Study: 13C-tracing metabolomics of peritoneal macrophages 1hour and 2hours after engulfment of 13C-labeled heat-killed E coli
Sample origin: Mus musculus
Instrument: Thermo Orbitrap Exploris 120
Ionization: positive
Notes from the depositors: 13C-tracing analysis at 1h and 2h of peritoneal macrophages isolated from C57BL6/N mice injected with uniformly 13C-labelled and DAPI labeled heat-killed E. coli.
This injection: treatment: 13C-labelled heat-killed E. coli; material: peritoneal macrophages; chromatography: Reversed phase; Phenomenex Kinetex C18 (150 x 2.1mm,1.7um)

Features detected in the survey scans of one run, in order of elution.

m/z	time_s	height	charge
280.915	229	2.8e5	-
154.993	230	5.2e5	-
252.973	230	2.3e5	-
203.971	230	1.5e5	-
294.000	230	1.4e5	-
283.910	230	3.4e5	-
173.960	230	1.4e5	-
173.030	230	1.5e5	-
847.677	231	2.0e5	-
120.526	231	1.5e5	-
89.011	231	1.6e5	-
83.536	231	1.5e5	-
145.954	231	1.2e5	-
99.011	231	7.0e5	-
98.015	231	1.5e5	-
163.991	231	6.7e5	-
196.997	231	1.1e5	-
329.919	232	1.3e5	-
67.996	232	8.1e4	-
158.003	232	9.0e5	-
213.946	232	1.4e5	-
109.516	232	1.3e5	-
355.877	232	1.1e5	-
130.159	232	1.1e5	-
161.494	232	1.1e5	-
181.996	232	2.1e5	-
200.991	232	9.2e4	-
184.989	232	8.6e4	-
113.518	233	1.5e5	-
114.022	233	1.2e5	-
160.971	233	1.0e5	-
167.982	233	1.0e5	-
119.029	233	2.4e5	-
138.480	233	1.8e5	-
277.860	233	1.3e5	-
149.940	233	1.3e5	-
69.495	233	1.0e5	-
247.468	233	8.4e4	-
290.913	233	7.6e4	-
760.585	233	7.4e4	-
121.023	233	6.8e4	-
154.486	233	1.1e5	-
112.967	233	1.1e5	-
313.929	233	9.1e4	-
174.021	234	1.3e5	-
69.994	234	1.3e5	-
113.518	234	1.2e5	-
185.983	234	9.0e4	-
145.985	234	6.9e4	-
153.011	234	6.7e4	-
208.021	234	6.4e4	-
199.029	234	2.0e5	-
101.012	234	1.4e5	-
77.001	234	1.0e5	-
132.004	234	1.0e5	-
181.014	234	9.2e4	-
96.011	234	8.7e4	-
247.943	234	1.4e5	-
120.526	234	1.0e5	-
195.102	234	8.8e4	-
346.009	234	7.8e4	-
119.515	234	7.9e4	-
228.008	234	6.4e4	-
182.990	235	1.2e5	-
83.038	235	1.2e5	-
154.979	235	7.7e4	-
386.874	235	9.0e4	-
154.475	235	6.8e4	-
145.035	235	1.3e5	-
123.049	235	9.4e4	-
137.964	235	9.3e4	-
160.984	235	1.1e5	-
113.518	235	9.0e4	-
122.097	235	6.9e4	-
133.033	236	7.6e4	-
97.992	236	7.8e4	-
109.516	236	7.0e4	-
190.967	236	5.6e4	-
308.858	236	5.5e4	-
181.996	236	1.6e5	-
193.006	236	6.9e4	-
193.989	236	6.8e4	-
154.993	237	3.0e5	-
154.986	237	1.3e5	-
91.027	237	1.3e5	-
113.967	237	9.7e4	-
160.971	237	8.5e4	-
313.929	237	6.8e4	-
143.959	237	2.4e5	-
119.029	237	2.8e5	-
78.500	237	8.0e4	-
235.000	237	8.9e4	-
247.468	237	7.4e4	-
153.998	237	6.3e4	-
105.520	238	1.7e5	-
154.994	238	1.5e5	-
94.547	238	1.5e5	-
254.949	238	7.9e4	-
148.472	238	6.7e4	-
128.951	238	7.4e5	-
184.961	238	2.0e5	-
78.999	238	9.0e4	-
83.039	238	7.8e4	-
256.263	238	7.2e4	-
250.973	238	1.1e5	-
202.011	238	9.1e4	-
308.888	238	6.3e4	-
130.159	238	5.7e4	-
114.961	238	7.1e4	-
98.016	239	2.1e5	-
449.814	239	1.2e5	-
111.018	239	8.7e4	-
194.982	239	6.1e4	-
157.994	239	5.5e4	-
101.012	239	1.3e5	-
154.486	239	9.1e4	-
197.001	239	9.0e4	-
78.500	239	8.9e4	-
114.964	239	5.0e5	-
219.019	239	2.2e5	-
288.893	239	1.3e5	-
190.993	239	1.0e5	-
127.967	239	7.5e4	-
303.904	239	6.7e4	-
156.976	240	2.8e5	-
158.965	240	1.8e5	-
199.013	240	9.7e4	-
299.913	240	4.5e5	-
396.903	240	2.5e5	-
119.025	240	1.4e5	-
114.972	240	1.3e5	-
82.022	240	1.2e5	-
274.901	240	9.1e4	-
163.984	240	8.4e4	-
175.480	240	7.7e4	-
225.987	240	6.0e4	-
426.218	240	5.4e4	-
204.967	240	4.3e5	-
294.863	240	2.9e5	-
117.935	240	1.1e5	-
132.975	240	1.0e5	-
78.500	240	8.4e4	-
172.996	240	7.9e4	-
89.003	240	7.6e4	-
145.954	240	6.8e4	-
173.957	240	6.0e4	-
74.060	240	1.1e5	-
213.946	240	9.7e4	-
170.980	240	8.9e4	-
100.932	240	8.8e4	-
214.004	240	8.2e4	-
142.956	240	6.8e4	-
316.891	240	6.0e4	-
215.980	240	5.8e4	-
227.983	241	5.2e5	-
131.035	241	1.8e5	-
76.039	241	1.0e5	-
261.465	241	9.2e4	-
92.006	241	8.6e4	-
160.966	241	7.8e4	-
201.008	241	1.1e6	-
119.536	241	6.5e5	-
156.966	241	5.4e5	-
112.528	241	4.4e5	-
197.993	241	1.8e5	-
143.959	241	1.5e5	-
146.973	241	1.3e5	-
217.003	241	1.1e5	-
329.919	241	9.2e4	-
386.874	241	8.1e4	-
120.025	241	6.8e4	-
152.995	241	9.5e5	-
304.892	241	8.1e5	-
147.970	241	6.9e5	-
276.897	241	5.7e5	-
404.816	241	2.3e5	-
89.011	241	1.6e5	-
258.886	241	1.6e5	-
296.860	241	1.4e5	-
302.896	241	1.1e5	-
170.469	241	9.5e4	-
297.917	241	9.1e4	-
133.927	241	8.7e4	-
300.921	241	7.7e4	-
126.956	241	7.6e4	-
134.477	241	7.0e4	-
249.957	241	6.2e4	-
130.967	241	7.8e5	-
87.004	241	7.7e5	-
305.900	241	5.1e5	-
242.035	241	2.6e5	-
200.991	241	1.6e5	-
249.939	241	8.8e4	-
394.788	241	7.3e4	-
113.518	241	6.5e4	-
194.983	241	5.9e4	-
81.521	242	1.0e6	-
128.951	242	9.5e5	-
238.462	242	8.4e4	-
190.967	242	5.7e4	-
